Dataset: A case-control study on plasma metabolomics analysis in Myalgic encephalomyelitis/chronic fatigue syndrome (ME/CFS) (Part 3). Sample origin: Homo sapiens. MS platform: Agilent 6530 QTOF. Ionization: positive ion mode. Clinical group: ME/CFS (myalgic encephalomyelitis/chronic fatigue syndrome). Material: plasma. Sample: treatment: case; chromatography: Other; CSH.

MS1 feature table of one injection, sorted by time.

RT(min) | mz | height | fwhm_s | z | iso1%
7.56 | 764.571 | 8.3e3 | 5 | - | -
7.56 | 195.121 | 5.6e3 | 16 | - | -
7.56 | 641.585 | 3.9e3 | 6 | - | -
7.56 | 275.277 | 3.6e3 | 7 | - | -
7.56 | 252.226 | 3.3e3 | 10 | - | -
7.56 | 150.027 | 3.0e3 | 20 | - | -
7.56 | 200.077 | 2.8e3 | 7 | - | -
7.56 | 258.101 | 2.8e3 | 4 | - | -
7.56 | 381.279 | 2.6e3 | 5 | - | -
7.56 | 140.905 | 2.3e3 | 5 | - | -
7.57 | 300.145 | 5.7e3 | 31 | - | -
7.57 | 971.549 | 4.2e3 | 5 | 1 | 49
7.57 | 256.818 | 3.1e3 | 6 | - | -
7.57 | 206.087 | 2.9e3 | 5 | - | -
7.57 | 752.567 | 2.6e3 | 30 | - | -
7.58 | 957.534 | 5.6e3 | 6 | 1 | 47
7.58 | 136.072 | 2.7e3 | 6 | - | -
7.59 | 870.428 | 5.0e3 | 6 | 1 | 43
7.59 | 532.901 | 4.7e3 | 41 | - | -
7.59 | 724.679 | 2.8e3 | 4 | 1 | 54
7.59 | 778.608 | 2.2e3 | 5 | - | -
7.60 | 640.591 | 4.2e3 | 8 | - | -
7.60 | 352.247 | 2.9e3 | 5 | - | -
7.60 | 664.461 | 2.7e3 | 11 | 1 | 45
7.60 | 806.620 | 3.1e3 | 12 | - | -
7.60 | 178.122 | 3.0e3 | 17 | - | -
7.60 | 752.559 | 2.8e3 | 5 | - | -
7.61 | 765.577 | 5.9e3 | 14 | - | -
7.62 | 520.881 | 3.1e3 | 9 | - | -
7.62 | 748.043 | 2.6e3 | 5 | - | -
7.63 | 792.613 | 4.3e3 | 14 | - | -
7.63 | 219.205 | 2.6e3 | 25 | - | -
7.64 | 630.617 | 6.3e3 | 6 | 1 | 57
7.64 | 238.211 | 2.9e3 | 8 | - | -
7.64 | 151.095 | 2.3e3 | 6 | - | -
7.65 | 794.682 | 3.8e3 | 4 | 1 | 51
7.65 | 692.664 | 3.5e3 | 6 | - | -
7.65 | 258.098 | 3.3e3 | 21 | - | -
7.65 | 275.273 | 3.2e3 | 2 | - | -
7.65 | 829.712 | 5.9e3 | 6 | 1 | 44
7.65 | 242.121 | 4.0e3 | 13 | - | -
7.65 | 735.732 | 3.9e3 | 5 | - | -
7.65 | 302.142 | 3.0e3 | 7 | - | -
7.65 | 200.079 | 2.7e3 | 6 | - | -
7.65 | 256.821 | 2.6e3 | 5 | - | -
7.65 | 254.823 | 2.5e3 | 17 | - | -
7.65 | 670.613 | 2.3e3 | 7 | - | -
7.66 | 166.099 | 2.6e3 | 7 | - | -
7.66 | 467.249 | 2.3e3 | 10 | - | -
7.67 | 666.650 | 4.4e3 | 7 | 1 | 56
7.67 | 749.747 | 3.5e3 | 5 | 1 | 77
7.67 | 165.111 | 2.6e3 | 12 | - | -
7.67 | 693.673 | 2.4e3 | 4 | - | -
7.68 | 834.678 | 9.3e3 | 6 | 1 | 40
7.68 | 605.606 | 2.8e3 | 4 | - | -
7.68 | 723.735 | 2.4e3 | 4 | - | -
7.69 | 206.092 | 3.2e3 | 8 | - | -
7.69 | 269.248 | 3.0e3 | 8 | - | -
7.69 | 924.024 | 2.4e3 | 6 | - | -
7.70 | 830.715 | 3.4e3 | 13 | - | -
7.70 | 200.075 | 3.0e3 | 5 | - | -
7.70 | 450.358 | 2.4e3 | 3 | - | -
7.70 | 604.601 | 7.0e3 | 6 | - | -
7.71 | 709.715 | 3.8e3 | 7 | - | -
7.71 | 480.395 | 3.2e3 | 31 | - | -
7.71 | 242.118 | 3.2e3 | 5 | - | -
7.72 | 369.350 | 8.7e3 | 6 | 1 | 34
7.72 | 684.628 | 4.1e3 | 3 | - | -
7.72 | 252.226 | 3.0e3 | 7 | - | -
7.73 | 656.585 | 3.1e3 | 10 | 1 | 55
7.73 | 159.034 | 2.6e3 | 11 | - | -
7.74 | 698.643 | 4.4e3 | 6 | 1 | 55
7.74 | 685.633 | 3.4e3 | 7 | - | -
7.74 | 275.277 | 2.7e3 | 4 | - | -
7.74 | 614.547 | 2.7e3 | 4 | - | -
7.75 | 641.564 | 4.2e3 | 6 | - | -
7.75 | 450.351 | 2.2e3 | 3 | - | -
7.75 | 692.657 | 2.6e3 | 5 | 1 | 64
7.75 | 735.723 | 2.2e3 | 8 | - | -
7.78 | 230.138 | 3.8e3 | 6 | - | -
7.78 | 381.286 | 2.8e3 | 18 | - | -
7.78 | 664.573 | 2.5e3 | 7 | - | -
7.79 | 230.142 | 3.4e3 | 10 | - | -
7.79 | 467.247 | 2.3e3 | 9 | - | -
7.80 | 206.088 | 3.9e3 | 9 | - | -
7.80 | 199.174 | 3.5e3 | 11 | - | -
7.80 | 538.447 | 3.4e3 | 5 | - | -
7.80 | 650.638 | 2.5e3 | 12 | - | -
7.80 | 533.907 | 2.5e3 | 12 | - | -
7.80 | 748.041 | 2.4e3 | 12 | - | -
7.80 | 670.611 | 2.3e3 | 3 | - | -
7.81 | 228.104 | 4.2e3 | 25 | - | -
7.81 | 539.453 | 2.4e3 | 8 | - | -
7.82 | 551.927 | 3.7e3 | 80 | - | -
7.82 | 250.987 | 3.6e3 | 7 | - | -
7.83 | 592.954 | 2.2e3 | 12 | - | -
7.84 | 538.455 | 4.3e3 | 6 | - | -
7.84 | 200.073 | 2.9e3 | 13 | - | -
7.84 | 502.824 | 2.6e3 | 13 | - | -
7.85 | 140.902 | 2.9e3 | 9 | - | -
